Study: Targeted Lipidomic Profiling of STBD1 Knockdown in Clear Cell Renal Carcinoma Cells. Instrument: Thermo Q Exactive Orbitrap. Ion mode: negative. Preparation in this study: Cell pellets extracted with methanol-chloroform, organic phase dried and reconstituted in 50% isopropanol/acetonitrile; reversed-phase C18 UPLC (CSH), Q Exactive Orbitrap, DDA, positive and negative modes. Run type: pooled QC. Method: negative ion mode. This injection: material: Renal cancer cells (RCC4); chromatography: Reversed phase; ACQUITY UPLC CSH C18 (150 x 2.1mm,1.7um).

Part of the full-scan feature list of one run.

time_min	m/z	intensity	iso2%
1.00	412.8655	4.8e4	-
1.00	325.2175	4.6e4	-
1.00	254.9057	4.4e4	-
1.00	387.9644	4.3e4	-
1.00	359.2232	4.3e4	-
1.00	322.8933	3.8e4	-
1.00	405.2652	3.8e4	-
1.00	333.2073	3.7e4	-
1.00	315.2543	3.0e4	-
1.00	442.8089	3.0e4	-
1.00	355.2493	2.8e4	-
1.00	428.8394	2.8e4	-
1.00	281.1759	2.7e4	-
1.00	241.0917	2.7e4	-
1.00	642.0810	2.6e4	-
1.00	335.9509	2.3e4	-
1.00	403.9385	2.3e4	-
1.00	299.2232	2.2e4	-
1.00	241.1807	2.0e4	-
1.00	630.8001	2.0e4	-
1.00	511.1080	1.9e4	-
1.00	339.1821	1.9e4	-
1.00	401.2175	1.9e4	-
1.00	297.1708	1.8e4	-
1.00	247.9828	1.8e4	-
1.00	367.2645	1.7e4	-
1.00	343.2131	1.7e4	-
1.00	225.1494	1.6e4	-
1.02	421.1557	1.8e5	35
1.02	342.8624	1.7e5	12
1.02	361.1635	1.7e5	-
1.02	220.1465	1.5e5	-
1.02	333.1356	1.2e5	-
1.02	626.1068	8.7e4	-
1.02	311.2231	7.3e4	-
1.02	548.0913	6.7e4	-
1.02	396.8912	6.1e4	-
1.02	428.2082	5.2e4	-
1.02	211.1337	4.2e4	-
1.02	355.1585	4.1e4	-
1.02	257.1760	4.0e4	-
1.02	242.9434	3.7e4	-
1.02	383.9824	3.0e4	-
1.02	239.0595	2.7e4	-
1.02	463.0869	2.5e4	-
1.02	530.8639	2.4e4	-
1.02	269.1760	2.3e4	-
1.02	378.9114	2.1e4	-
1.02	207.9308	2.0e4	-
1.02	235.1338	1.8e4	-
1.02	357.0143	1.8e4	-
1.02	267.1967	1.6e4	-
1.05	371.0662	6.3e4	-
1.05	545.1618	6.2e4	-
1.05	239.8147	4.8e4	-
1.05	259.9270	3.6e4	-
1.05	439.3543	3.5e4	-
1.05	314.8676	2.8e4	-
1.05	665.0690	2.7e4	-
1.05	240.8130	2.5e4	-
1.05	447.0637	2.4e4	-
1.05	216.9338	2.2e4	-
1.05	538.0621	2.1e4	-
1.05	387.2866	2.0e4	-
1.05	387.2393	1.9e4	-
1.05	407.2805	1.7e4	-
1.08	222.8406	1.9e5	-
1.08	390.2402	1.3e5	-
1.08	338.9460	8.1e4	-
1.08	294.9506	6.6e4	-
1.08	212.9106	5.6e4	-
1.08	490.1654	4.4e4	-
1.08	223.8407	4.2e4	-
1.08	553.3322	3.5e4	-
1.08	236.8202	2.7e4	-
1.08	239.0672	2.4e4	-
1.08	213.0767	1.6e4	-
1.10	421.2268	5.9e4	-
1.13	311.1690	1.6e5	9
1.13	298.8937	3.1e4	-
1.13	249.1495	1.6e4	-
1.13	217.8538	1.6e4	-
1.16	447.9725	1.2e5	-
1.16	664.0657	7.1e4	-
1.16	449.9693	6.1e4	-
1.16	394.2966	4.6e4	-
1.16	353.2007	3.6e4	-
1.16	396.0012	3.5e4	-
1.16	413.0039	2.9e4	-
1.16	417.2287	2.3e4	-
1.16	619.2897	2.2e4	-
1.16	459.0021	2.0e4	-
1.16	339.9471	1.5e4	-
1.19	555.2732	9.8e4	-
1.19	208.0976	9.5e4	-
1.19	201.8490	7.0e4	-
1.19	437.9437	4.0e4	-
1.19	328.8103	3.4e4	-
1.19	439.9406	3.1e4	-
1.19	243.9136	2.8e4	-
